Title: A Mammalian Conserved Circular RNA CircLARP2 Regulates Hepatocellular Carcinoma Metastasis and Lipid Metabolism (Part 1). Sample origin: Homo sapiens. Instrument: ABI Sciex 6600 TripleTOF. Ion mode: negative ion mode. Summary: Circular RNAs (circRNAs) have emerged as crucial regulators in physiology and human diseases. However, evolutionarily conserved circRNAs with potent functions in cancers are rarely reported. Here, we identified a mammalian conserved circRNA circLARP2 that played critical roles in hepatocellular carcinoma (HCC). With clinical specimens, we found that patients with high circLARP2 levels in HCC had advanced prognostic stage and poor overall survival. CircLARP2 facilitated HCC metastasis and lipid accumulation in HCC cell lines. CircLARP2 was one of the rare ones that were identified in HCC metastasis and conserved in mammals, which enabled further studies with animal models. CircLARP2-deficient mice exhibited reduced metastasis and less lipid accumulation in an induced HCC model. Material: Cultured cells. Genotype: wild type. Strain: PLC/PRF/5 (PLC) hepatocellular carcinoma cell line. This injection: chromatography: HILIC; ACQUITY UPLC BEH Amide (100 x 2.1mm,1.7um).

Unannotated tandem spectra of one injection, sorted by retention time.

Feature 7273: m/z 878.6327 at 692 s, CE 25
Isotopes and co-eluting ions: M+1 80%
> 30 % at m/z 327.2335	329.2493	357.2804	818.6118.
5–30 % at m/z 400.9995	518.5829	642.1843.

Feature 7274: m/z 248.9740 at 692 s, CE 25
> 30 % at m/z 248.9740.

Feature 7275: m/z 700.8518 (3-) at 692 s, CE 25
> 30 % at m/z 281.2496.
5–30 % at m/z 253.2179	255.2339	282.2529	436.2848.

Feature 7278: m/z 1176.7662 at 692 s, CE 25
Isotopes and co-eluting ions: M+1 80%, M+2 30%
> 30 % at m/z 89.0235	101.0236	113.0235	119.0341	143.0344	161.0452	179.0562	221.0672	806.6525	1130.7648.
5–30 % at m/z 263.0797	514.6652	717.3028	929.4625	937.3545	1016.0970.

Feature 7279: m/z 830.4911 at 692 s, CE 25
> 30 % at m/z 281.2496	770.6295	830.4885.
5–30 % at m/z 78.9580	168.0426	279.2340	355.2653	411.2072	506.3277	520.2362.
≤ 5 % at m/z 223.9646.

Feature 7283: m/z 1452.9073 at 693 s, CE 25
> 30 % at m/z 281.2496	290.0891	303.2341	304.2375	750.5455	751.5502.
5–30 % at m/z 87.0079	253.2186	255.2339	259.2443	282.2529	436.2866	446.3058	464.3153	465.3196	700.5309	701.5347	1452.8945.
≤ 5 % at m/z 140.0111	301.9518.

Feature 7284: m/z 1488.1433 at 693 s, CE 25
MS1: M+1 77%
> 30 % at m/z 281.2496	700.5326.
5–30 % at m/z 253.2182	255.2342	436.2863	726.5474.
≤ 5 % at m/z 282.2542.

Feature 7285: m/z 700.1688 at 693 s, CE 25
> 30 % at m/z 281.2496.
5–30 % at m/z 253.2181	255.2339	436.2849.

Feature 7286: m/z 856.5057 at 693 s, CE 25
> 30 % at m/z 283.2655	305.2498	796.5887.
5–30 % at m/z 281.2491	508.3435	546.2560	856.5023.

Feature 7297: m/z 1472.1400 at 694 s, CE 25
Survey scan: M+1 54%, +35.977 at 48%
> 30 % at m/z 281.2498.
5–30 % at m/z 253.2180	255.2341	282.2532	305.2493	700.5352	726.5501.
≤ 5 % at m/z 436.2851.

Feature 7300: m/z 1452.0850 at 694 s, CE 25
> 30 % at m/z 281.2498	303.2340	700.5320	750.5477.
5–30 % at m/z 87.0081	253.2186	255.2350	282.2545	290.0891	301.9468	464.3159.
≤ 5 % at m/z 436.2823	446.3035.

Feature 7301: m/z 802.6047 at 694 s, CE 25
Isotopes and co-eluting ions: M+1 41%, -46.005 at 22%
> 30 % at m/z 281.2496	742.5779.
5–30 % at m/z 253.2168	255.2340	295.2654	329.2499	357.2816	383.2988	478.3377.

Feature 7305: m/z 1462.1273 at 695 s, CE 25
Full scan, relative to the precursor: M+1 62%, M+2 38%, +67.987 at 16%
> 30 % at m/z 281.2497	700.5325.
5–30 % at m/z 253.2177	255.2333	282.2534	436.2863.

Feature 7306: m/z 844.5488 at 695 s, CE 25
> 30 % at m/z 281.2501	283.2665	293.2499	329.2502	776.5639	784.5901.
5–30 % at m/z 112.9849	269.2484	279.2332	285.2590	295.2649	307.2641	321.2824	464.3163.
≤ 5 % at m/z 224.0691	357.2807	446.3054	508.3411.

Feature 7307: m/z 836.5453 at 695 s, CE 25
> 30 % at m/z 281.2495	283.2654	305.2489	700.5302	768.5602.
5–30 % at m/z 255.2336	256.2386	257.2401	310.2844	776.6006	794.1668.

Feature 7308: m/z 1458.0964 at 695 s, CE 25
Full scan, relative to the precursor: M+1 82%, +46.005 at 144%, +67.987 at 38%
> 30 % at m/z 281.2496.
5–30 % at m/z 255.2346	267.2343	295.2667	700.5266	726.5485	756.5645.
≤ 5 % at m/z 75.8822	95.0888	363.8168	377.2463	491.2732	652.4706.

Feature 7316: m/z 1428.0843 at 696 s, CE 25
> 30 % at m/z 281.2495.
5–30 % at m/z 253.2186	255.2335	700.5306	726.5458.
≤ 5 % at m/z 462.3010.

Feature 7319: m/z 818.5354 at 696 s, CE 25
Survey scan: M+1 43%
> 30 % at m/z 281.2492	303.2341	750.5473	758.5941.
5–30 % at m/z 255.2346	259.2446	267.2336	269.2508	279.2341	280.2368	282.2523	295.2658	464.3191.
≤ 5 % at m/z 283.2607	307.2661.

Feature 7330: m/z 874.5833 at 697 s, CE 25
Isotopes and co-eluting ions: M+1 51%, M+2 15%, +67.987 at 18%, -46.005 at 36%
> 30 % at m/z 112.9849.
5–30 % at m/z 255.2332	281.2464	305.9804	357.2841.
≤ 5 % at m/z 87.0085	446.7841	514.5402.

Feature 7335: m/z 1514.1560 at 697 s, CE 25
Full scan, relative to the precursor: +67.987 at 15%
> 30 % at m/z 281.2497	726.5475.
5–30 % at m/z 462.3022.
≤ 5 % at m/z 700.5363.

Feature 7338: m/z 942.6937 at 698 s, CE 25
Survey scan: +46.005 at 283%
> 30 % at m/z 89.0236	101.0237	113.0238	119.0344	161.0452	179.0561	618.5909	942.7001.
5–30 % at m/z 97.0289	112.9848	143.0345	148.1448	215.1611	221.9117	249.8109	301.9005	337.3138	349.9200	529.0484	762.6298	780.6465.

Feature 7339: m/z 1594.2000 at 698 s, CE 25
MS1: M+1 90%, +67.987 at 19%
> 30 % at m/z 255.2338	281.2498	283.2652	746.5740	772.5890.
5–30 % at m/z 78.9585	168.0430	256.2367	282.2519	309.2807	427.3195	594.0945	744.6068	745.6135	747.5815	773.5909	977.9601	1497.7191.
≤ 5 % at m/z 147.2036	178.0822.

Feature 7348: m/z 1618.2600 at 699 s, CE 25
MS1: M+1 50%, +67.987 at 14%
> 30 % at m/z 281.2496	769.6265	770.6295.
5–30 % at m/z 78.9582	168.0430	282.2531	283.2655	301.9493	743.6080	744.6147	772.5869	830.4786.
≤ 5 % at m/z 309.2816	310.2850	771.6349	773.6003	798.6072	1337.3014.

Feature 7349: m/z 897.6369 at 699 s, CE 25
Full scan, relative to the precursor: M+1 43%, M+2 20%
> 30 % at m/z 112.9850.
5–30 % at m/z 769.6322.
≤ 5 % at m/z 152.8168	281.2499	495.8496.

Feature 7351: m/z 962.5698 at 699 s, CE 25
> 30 % at m/z 146.9610	174.9558	916.6761.
5–30 % at m/z 89.0236	101.0236	113.0239	119.0345	143.0352	161.0455	179.0559	592.5732	736.6100	754.6266.
≤ 5 % at m/z 118.9656.

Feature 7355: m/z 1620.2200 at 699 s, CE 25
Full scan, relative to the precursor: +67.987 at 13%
> 30 % at m/z 281.2496	283.2650	772.5895.
5–30 % at m/z 255.2338	309.2810	508.3417.

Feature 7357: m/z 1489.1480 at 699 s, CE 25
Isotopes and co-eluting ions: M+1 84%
> 30 % at m/z 281.2497	700.5309.
5–30 % at m/z 253.2187	255.2338	282.2534	436.2854	701.5357.
≤ 5 % at m/z 254.2227.

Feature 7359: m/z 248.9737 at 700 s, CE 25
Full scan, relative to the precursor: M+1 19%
> 30 % at m/z 248.9740.
≤ 5 % at m/z 82.0559	112.9846	152.1685.

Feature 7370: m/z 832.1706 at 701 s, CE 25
> 30 % at m/z 281.2496	283.2652	772.5895.
5–30 % at m/z 255.2336.
≤ 5 % at m/z 309.2815.

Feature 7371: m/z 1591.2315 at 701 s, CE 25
> 30 % at m/z 281.2494	743.6094.
5–30 % at m/z 168.0430	282.2534	283.2656	742.5822	772.5922	773.5902.

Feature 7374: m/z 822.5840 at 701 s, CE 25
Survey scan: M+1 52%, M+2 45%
> 30 % at m/z 281.2499	283.2657	772.5857.
5–30 % at m/z 508.3416.
≤ 5 % at m/z 303.2332	309.2814.

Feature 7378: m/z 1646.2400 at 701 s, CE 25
> 30 % at m/z 281.2496	772.5900	798.6057.
5–30 % at m/z 283.2652	309.2812.

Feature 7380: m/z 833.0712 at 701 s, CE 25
> 30 % at m/z 281.2496	283.2654.
5–30 % at m/z 282.2532	284.2684	772.5909	773.5908.
≤ 5 % at m/z 255.2343.

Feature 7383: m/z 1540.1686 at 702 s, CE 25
> 30 % at m/z 279.2357	281.2498	301.9477	303.2341	307.2656	726.5460	752.5622.
5–30 % at m/z 86.8915	96.7013	109.4702	304.2380	674.8500	858.8306	961.9876	1395.2515.

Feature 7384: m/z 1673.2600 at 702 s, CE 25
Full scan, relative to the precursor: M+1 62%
> 30 % at m/z 281.2497	309.2813	798.6041	799.6077.
5–30 % at m/z 168.0421	281.2825	282.2525	310.2853	534.3588.
≤ 5 % at m/z 92.8181	95.4758	109.6669	134.4921	140.5090	382.5602	654.6195.

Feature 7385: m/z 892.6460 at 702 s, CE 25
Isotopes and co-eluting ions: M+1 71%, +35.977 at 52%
> 30 % at m/z 355.2667	832.6240.
5–30 % at m/z 210.9622	359.2960	494.3619	556.1577	675.0204	721.7419	747.6042	793.7869	805.5681	867.1021.

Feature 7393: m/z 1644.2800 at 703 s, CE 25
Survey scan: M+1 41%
> 30 % at m/z 795.6425	796.6462.
5–30 % at m/z 78.9581	168.0427	281.2493	283.2661	769.6271	772.5894	773.5927.
≤ 5 % at m/z 770.6268	795.4720.

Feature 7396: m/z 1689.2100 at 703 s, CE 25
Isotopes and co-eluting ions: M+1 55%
> 30 % at m/z 112.9849.
5–30 % at m/z 281.2492.
≤ 5 % at m/z 773.5978.

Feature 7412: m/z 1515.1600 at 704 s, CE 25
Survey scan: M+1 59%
> 30 % at m/z 279.2340	281.2494	307.2654	726.5480	727.5511.
5–30 % at m/z 253.2176	280.2369	282.2524	308.2683	462.3001	464.3195	700.5365.
≤ 5 % at m/z 75.1230	154.4543	384.4675	444.2873	706.0418	728.5470	870.5207.

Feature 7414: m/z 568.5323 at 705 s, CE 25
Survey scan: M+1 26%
> 30 % at m/z 75.8090	98.8588	110.7574	230.3995	271.2476.
